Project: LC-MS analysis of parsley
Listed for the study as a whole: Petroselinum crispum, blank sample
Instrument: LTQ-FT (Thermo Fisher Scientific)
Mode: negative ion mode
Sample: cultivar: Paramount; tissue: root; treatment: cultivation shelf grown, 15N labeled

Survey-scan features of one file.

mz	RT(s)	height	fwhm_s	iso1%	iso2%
227.077	808	5.5e4	19	-	-
601.139	808	3.1e4	18	-	-
255.049	808	2.8e4	12	-	-
533.184	808	2.5e4	22	-	-
925.246	808	1.7e4	7	-	-
281.051	808	1.6e4	10	-	-
399.114	808	1.5e4	18	-	-
951.305	808	1.3e4	14	-	-
373.135	810	4.6e4	14	-	-
1123.320	810	3.9e4	30	52	-
763.192	810	3.0e4	11	-	-
563.147	810	1.9e4	28	-	-
537.144	810	1.8e4	15	-	-
251.041	810	1.6e4	7	-	-
106.636	810	1.5e4	9	-	-
774.224	810	1.5e4	32	-	-
837.228	810	1.4e4	7	-	-
720.205	810	1.3e4	34	-	-
1169.387	810	1.2e4	15	-	-
781.188	812	4.6e4	32	31	-
861.274	812	3.4e4	22	42	-
653.215	812	2.4e4	30	-	-
1105.311	812	2.1e4	18	-	-
959.250	812	1.8e4	11	-	-
635.121	812	1.8e4	13	-	-
947.273	812	1.6e4	9	-	-
371.119	813	6.8e4	11	13	-
519.157	813	4.8e4	26	-	-
903.769	813	4.1e4	34	26	-
789.252	813	3.7e4	13	-	-
179.056	813	3.6e4	16	-	-
617.134	813	3.6e4	16	26	-
879.259	813	1.3e4	15	-	-
863.290	815	3.5e4	10	38	-
827.267	815	1.5e4	14	-	-
359.119	815	1.2e4	8	-	-
403.109	818	6.1e4	12	-	-
179.056	818	4.7e4	12	-	-
1071.348	818	4.4e4	14	-	-
1161.268	818	1.8e4	18	-	-
831.179	818	1.5e4	12	-	-
471.149	820	4.6e4	16	18	-
287.039	820	2.8e4	16	-	-
732.710	820	2.5e4	17	-	-
736.136	820	2.2e4	16	-	-
489.159	820	1.8e4	22	-	-
404.105	820	1.4e4	10	-	-
475.144	820	1.2e4	19	-	-
819.148	820	1.1e4	8	-	-
471.076	822	5.4e4	12	19	-
269.052	822	4.6e4	16	-	-
517.204	822	2.8e4	8	-	-
615.181	822	2.7e4	8	-	-
251.041	822	2.6e4	18	-	-
547.214	822	2.5e4	10	-	-
205.035	822	2.0e4	14	-	-
635.145	824	4.8e4	6	-	-
223.046	824	2.9e4	20	-	-
1197.382	824	1.9e4	8	-	-
552.754	824	1.6e4	26	-	-
1035.328	824	1.5e4	16	-	-
368.506	824	1.2e4	8	-	-
391.146	826	4.5e4	7	-	-
227.077	826	4.2e4	16	-	-
533.136	826	3.6e4	9	-	-
579.137	826	3.1e4	10	-	-
401.130	826	2.4e4	7	-	-
515.125	826	1.5e4	17	-	-
383.083	827	1.2e4	30	-	-
601.130	829	5.3e4	8	-	-
371.083	829	4.6e4	6	-	-
343.088	829	4.2e4	7	-	-
771.241	829	3.7e4	9	-	-
815.268	829	2.7e4	9	-	-
415.073	829	2.4e4	7	-	-
443.104	831	6.6e4	7	-	-
985.290	831	6.0e4	5	35	-
175.024	831	5.8e4	5	-	-
1109.364	831	4.8e4	5	-	-
1147.344	831	4.7e4	7	-	-
947.310	831	4.7e4	7	-	-
663.198	831	2.2e4	7	-	-
603.178	831	2.2e4	7	-	-
482.428	831	2.1e4	13	-	-
621.187	831	2.0e4	15	-	-
355.088	831	2.0e4	5	-	-
399.078	831	1.8e4	11	-	-
564.284	831	1.2e4	16	-	-
127.330	831	1.2e4	16	-	-
611.607	831	1.2e4	28	-	-
513.110	833	5.5e4	7	-	-
695.189	833	5.2e4	7	-	-
769.224	833	5.1e4	12	25	-
427.109	833	5.0e4	11	-	-
765.194	833	4.3e4	5	-	-
777.194	833	4.0e4	10	33	-
191.020	833	3.9e4	8	-	-
441.088	833	3.8e4	5	-	-
133.014	833	3.3e4	10	-	-
811.199	833	3.2e4	5	-	-
739.214	833	3.1e4	10	29	-
614.191	833	3.0e4	18	-	-
614.172	833	2.9e4	22	-	-
191.019	833	2.8e4	10	-	-
674.488	833	2.4e4	11	-	-
835.198	833	2.4e4	5	-	-
933.154	833	2.4e4	5	-	-
845.089	833	2.3e4	13	-	-
881.199	833	2.3e4	5	-	-
552.758	833	2.1e4	10	-	-
953.246	833	2.0e4	8	-	-
841.132	833	2.0e4	11	-	-
471.099	833	1.9e4	5	-	-
615.114	833	1.5e4	8	-	-
368.508	833	1.5e4	16	-	-
455.094	833	1.5e4	8	-	-
262.070	833	1.5e4	8	-	-
345.477	833	1.4e4	13	-	-
502.506	833	1.4e4	24	-	-
425.202	833	1.3e4	11	-	-
325.023	833	1.2e4	12	-	-
901.266	833	1.2e4	10	-	-
485.100	835	5.5e4	8	-	-
1027.300	835	5.0e4	8	-	-
309.067	835	4.5e4	10	-	-
721.204	835	4.2e4	11	-	-
616.129	835	4.1e4	8	-	-
1003.299	835	3.5e4	10	-	-
651.198	835	2.7e4	14	-	-
443.089	835	2.7e4	10	-	-
857.277	835	2.3e4	10	-	-
651.183	835	2.2e4	14	-	-
803.102	835	2.2e4	14	-	-
989.323	835	2.1e4	8	-	-
647.151	835	1.8e4	10	-	-
1108.294	835	1.4e4	20	-	-
471.135	835	1.3e4	13	-	-
629.170	835	1.3e4	8	-	-
844.096	835	1.2e4	8	-	-
575.147	837	2.7e4	8	-	-
593.193	837	2.4e4	12	-	-
805.203	837	1.5e4	8	-	-
275.022	837	1.3e4	17	-	-
585.146	839	2.5e4	11	-	-
497.104	839	2.5e4	9	-	-
481.087	839	2.4e4	9	-	-
705.199	839	1.7e4	7	-	-
591.178	839	1.5e4	7	-	-
643.152	841	2.7e4	11	-	-
555.097	841	1.7e4	9	-	-
663.188	843	4.3e4	11	29	-
549.167	843	2.8e4	15	18	-
304.992	845	2.6e4	17	-	-
203.019	845	1.5e4	8	-	-
531.170	845	1.4e4	10	-	-
593.165	845	1.4e4	10	-	-
647.108	845	1.4e4	22	-	-
633.202	848	1.4e4	20	-	-
677.070	848	1.2e4	24	-	-
525.100	850	1.3e4	15	-	-
374.997	852	3.1e4	11	-	-
587.147	854	3.7e4	20	25	-
341.109	854	3.4e4	28	13	-
379.052	854	3.4e4	17	-	-
467.094	854	2.0e4	17	21	-
395.047	854	1.8e4	17	26	-
337.041	856	4.0e4	15	10	-
227.077	856	2.8e4	22	-	-
717.113	856	2.0e4	20	25	-
649.029	856	1.6e4	13	-	-
445.003	859	6.4e4	15	18	9
707.189	859	4.1e4	17	31	-
925.208	859	3.4e4	15	34	-
1129.237	859	3.4e4	13	57	21
803.082	859	3.1e4	11	31	-
729.230	859	2.8e4	15	21	-
460.966	859	1.9e4	13	-	-
643.113	859	1.4e4	13	25	-
733.077	859	1.4e4	13	-	-
459.958	859	1.3e4	13	-	-
1229.371	859	1.1e4	11	-	-
487.130	861	4.7e4	13	18	-
573.168	861	2.9e4	15	23	-
503.162	863	3.1e4	19	20	-
783.087	865	4.7e4	8	25	-
440.971	865	3.9e4	11	16	-
921.177	867	2.3e4	18	35	-
583.115	867	2.2e4	16	-	-
370.966	867	1.8e4	14	-	-
415.146	867	1.3e4	30	-	-
333.010	869	2.8e4	18	22	-
883.220	869	2.3e4	18	26	-
651.891	869	1.6e4	10	-	-
199.991	869	1.5e4	19	-	-
1121.174	869	1.3e4	14	49	-
713.082	869	1.2e4	14	-	-
703.157	871	5.0e4	23	25	10
154.998	871	4.1e4	21	-	-
652.899	871	3.7e4	12	27	-
452.903	871	2.4e4	14	-	-
